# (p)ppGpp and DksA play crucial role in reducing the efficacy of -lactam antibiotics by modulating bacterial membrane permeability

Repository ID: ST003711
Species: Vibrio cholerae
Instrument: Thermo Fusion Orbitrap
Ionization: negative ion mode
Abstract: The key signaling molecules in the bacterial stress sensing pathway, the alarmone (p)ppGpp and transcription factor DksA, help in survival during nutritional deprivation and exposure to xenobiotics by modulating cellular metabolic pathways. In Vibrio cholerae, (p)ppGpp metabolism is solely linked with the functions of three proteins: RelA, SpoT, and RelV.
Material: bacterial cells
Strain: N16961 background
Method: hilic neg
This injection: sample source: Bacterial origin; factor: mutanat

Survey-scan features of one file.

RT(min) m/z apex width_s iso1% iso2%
20.01 426.801 8.3e3 62 - -
20.01 416.841 7.6e3 82 - -
20.01 508.746 7.5e3 74 - -
20.01 180.840 7.3e3 85 - -
20.01 638.722 4.5e3 21 - -
20.04 318.864 1.2e4 74 - -
20.04 432.815 1.1e4 58 - -
20.04 468.792 8.3e3 99 - -
20.04 312.849 8.3e3 71 - -
20.04 530.793 7.0e3 55 - -
20.04 640.720 5.7e3 48 - -
20.04 99.009 4.4e3 27 - -
20.04 614.678 4.4e3 9 - -
20.07 116.972 4.8e4 35 - -
20.07 270.859 4.5e4 140 - -
20.07 408.828 1.2e4 73 - -
20.07 78.919 7.6e3 97 - -
20.07 434.795 6.4e3 50 - -
20.07 108.021 5.9e3 34 - -
20.07 246.872 5.8e3 87 - -
20.10 350.870 2.1e4 58 - -
20.10 468.810 1.4e4 53 - -
20.10 410.769 1.1e4 76 - -
20.10 458.800 7.8e3 78 - -
20.10 93.009 5.0e3 64 - -
20.13 370.815 1.9e4 87 - -
20.13 236.919 1.8e4 87 - -
20.13 254.891 8.3e3 94 - -
20.13 298.881 5.9e3 66 - -
20.13 133.950 5.1e3 23 - -
20.13 372.831 5.0e3 39 - -
20.16 336.888 5.9e3 87 - -
20.16 484.759 5.7e3 58 - -
20.16 280.908 4.6e3 46 - -
20.19 160.949 2.4e4 92 - -
20.19 264.843 8.6e3 219 - -
20.19 460.797 8.1e3 58 - -
20.19 135.895 7.4e3 128 - -
20.19 524.772 6.5e3 110 - -
20.19 326.111 5.7e3 194 - -
20.22 272.856 2.1e4 227 - -
20.22 94.980 2.0e4 129 - -
20.22 392.797 8.9e3 89 - -
20.22 396.839 6.6e3 83 - -
20.22 580.681 6.2e3 78 - -
20.22 227.983 4.7e3 46 - -
20.25 328.823 1.4e4 89 - -
20.25 330.815 1.3e4 105 - -
20.25 134.944 7.0e3 67 - -
20.25 160.968 5.5e3 76 - -
20.25 100.985 5.2e3 60 - -
20.28 136.892 2.0e4 124 - -
20.28 442.768 1.6e4 110 - -
20.28 288.804 8.6e3 96 - -
20.28 498.735 7.1e3 64 - -
20.28 420.779 6.4e3 113 - -
20.28 616.675 6.1e3 41 - -
20.28 402.749 4.6e3 14 - -
20.28 484.842 4.5e3 12 - -
20.31 334.838 2.2e4 80 - -
20.31 232.837 1.2e4 128 - -
20.31 220.887 1.2e4 82 - -
20.31 256.882 9.2e3 113 - -
20.31 564.707 6.6e3 66 - -
20.31 588.751 6.6e3 67 - -
20.31 354.841 6.6e3 73 - -
20.34 566.704 9.3e3 73 - -
20.34 108.021 5.8e3 9 - -
20.34 88.004 4.7e3 30 - -
20.37 408.771 1.3e4 80 - -
20.37 274.835 9.0e3 87 - -
20.37 336.837 8.2e3 82 - -
20.37 490.774 7.9e3 76 - -
20.37 384.727 7.3e3 105 - -
20.37 132.900 4.5e3 19 - -
20.40 310.851 1.8e4 80 - -
20.40 424.802 1.5e4 78 - -
20.40 522.779 7.7e3 76 - -
20.40 282.809 5.2e3 18 - -
20.40 148.026 4.8e3 21 - -
20.43 444.766 1.4e4 106 - -
20.43 360.823 1.1e4 330 - -
20.43 372.813 9.8e3 105 - -
20.43 506.805 8.3e3 71 - -
20.43 542.743 8.0e3 99 - -
20.43 482.761 7.0e3 96 - -
20.43 444.823 5.7e3 67 - -
20.43 606.723 5.4e3 41 - -
20.43 213.150 4.5e3 34 - -
20.43 274.854 4.4e3 94 - -
20.45 272.838 1.7e4 101 - -
20.45 116.959 1.6e4 87 - -
20.45 238.859 1.1e4 71 - -
20.45 158.127 5.4e3 158 - -
20.48 346.789 2.6e4 124 - -
20.48 212.957 9.6e3 69 - -
20.48 492.772 6.3e3 34 - -
20.48 372.794 5.9e3 73 - -
20.48 470.790 5.8e3 80 - -
20.48 558.691 5.4e3 16 - -
20.48 180.088 4.7e3 16 - -
20.51 236.861 4.2e4 82 - -
20.51 348.786 1.0e4 69 - -
20.51 108.021 6.9e3 19 - -
20.51 500.730 6.5e3 55 - -
20.51 410.826 5.8e3 108 - -
20.51 438.750 4.4e3 48 - -
20.54 212.874 1.5e4 99 - -
20.54 506.748 9.0e3 82 - -
20.54 466.730 8.2e3 113 - -
20.54 542.725 7.0e3 83 - -
20.54 582.678 6.5e3 94 - -
20.54 243.006 5.4e3 30 - -
20.57 326.825 2.6e4 97 - -
20.57 400.758 1.3e4 96 - -
20.57 468.727 7.2e3 78 - -
20.57 298.862 6.2e3 53 - -
20.57 110.025 4.4e3 53 - -
20.60 134.926 4.0e4 53 - -
20.60 344.791 2.6e4 129 - -
20.60 294.820 1.0e4 67 - -
20.60 336.818 7.2e3 67 - -
20.60 446.745 6.8e3 105 - -
20.60 378.886 5.2e3 14 - -
20.60 640.637 4.4e3 25 - -
20.63 159.965 2.4e4 112 - -
20.63 262.846 1.2e4 737 - -
20.63 312.792 1.1e4 89 - -
20.63 80.917 6.4e3 103 - -
20.66 228.848 3.6e4 103 - -
20.66 516.701 7.8e3 129 - -
20.69 230.845 1.3e4 94 - -
20.72 384.784 8.6e3 105 - -
20.72 484.701 8.3e3 76 - -
20.72 502.724 7.4e3 60 - -
20.72 386.781 7.1e3 89 - -
20.72 544.722 6.0e3 82 - -
20.72 576.658 5.3e3 60 - -
20.75 161.945 1.5e4 140 - -
20.75 428.792 9.4e3 106 - -
20.75 446.763 6.9e3 121 - -
20.75 582.735 5.0e3 48 - -
20.75 196.983 4.9e3 57 - -
20.78 90.936 2.1e4 98 - -
20.78 310.794 1.8e4 89 - -
20.78 458.717 6.3e3 87 - -
20.81 302.781 1.9e4 89 - -
20.81 134.944 7.4e3 64 - -
20.81 560.631 5.1e3 34 - -
20.84 116.972 4.5e4 23 - -
20.84 286.807 1.1e4 89 - -
20.84 426.794 9.5e3 110 - -
20.84 518.698 9.1e3 99 - -
20.84 482.704 8.5e3 83 - -
20.84 542.660 7.7e3 27 - -
20.84 558.634 7.0e3 83 - -
20.84 452.644 6.4e3 67 - -
20.84 460.714 6.4e3 43 - -
20.84 326.739 4.5e3 11 - -
20.84 161.045 4.4e3 16 - -
20.87 230.840 1.9e4 113 - -
20.87 328.817 1.5e4 115 - -
20.87 214.871 6.2e3 62 - -
20.87 120.057 4.9e3 37 - -
20.87 159.102 4.6e3 30 - -
20.90 402.756 1.1e4 101 - -
20.90 250.809 9.9e3 99 - -
20.90 564.707 5.4e3 23 - -
20.90 400.672 4.6e3 12 - -
20.90 311.296 4.4e3 9 - -
20.93 360.739 5.2e3 73 - -
20.96 246.814 4.1e4 119 - -
20.96 420.721 1.9e4 98 - -
20.96 304.778 1.5e4 89 - -
20.96 434.755 7.1e3 60 - -
20.96 540.663 5.5e3 16 - -
20.96 474.691 5.4e3 71 - -
20.96 594.629 5.2e3 64 - -
20.96 306.776 5.1e3 90 - -
20.96 578.655 4.9e3 18 - -
20.96 113.061 4.4e3 69 - -
20.99 422.719 1.1e4 78 - -
20.99 520.678 6.1e3 103 - -
20.99 108.021 6.0e3 21 - -
20.99 556.636 5.3e3 55 - -
20.99 558.691 5.0e3 28 - -
20.99 518.615 5.0e3 59 - -
20.99 380.709 4.7e3 27 - -
20.99 368.753 4.7e3 32 - -
21.02 348.768 1.0e4 94 - -
21.02 376.713 8.3e3 96 - -
21.02 390.295 6.6e3 144 - -
21.02 444.682 5.1e3 44 - -
21.05 134.926 4.0e4 82 - -
21.05 136.923 1.3e4 117 - -
21.05 404.747 9.0e3 115 - -
21.05 386.724 5.7e3 90 - -
21.05 206.879 4.7e3 23 - -
21.08 248.811 3.0e4 117 - -
21.08 92.933 7.9e3 76 - -
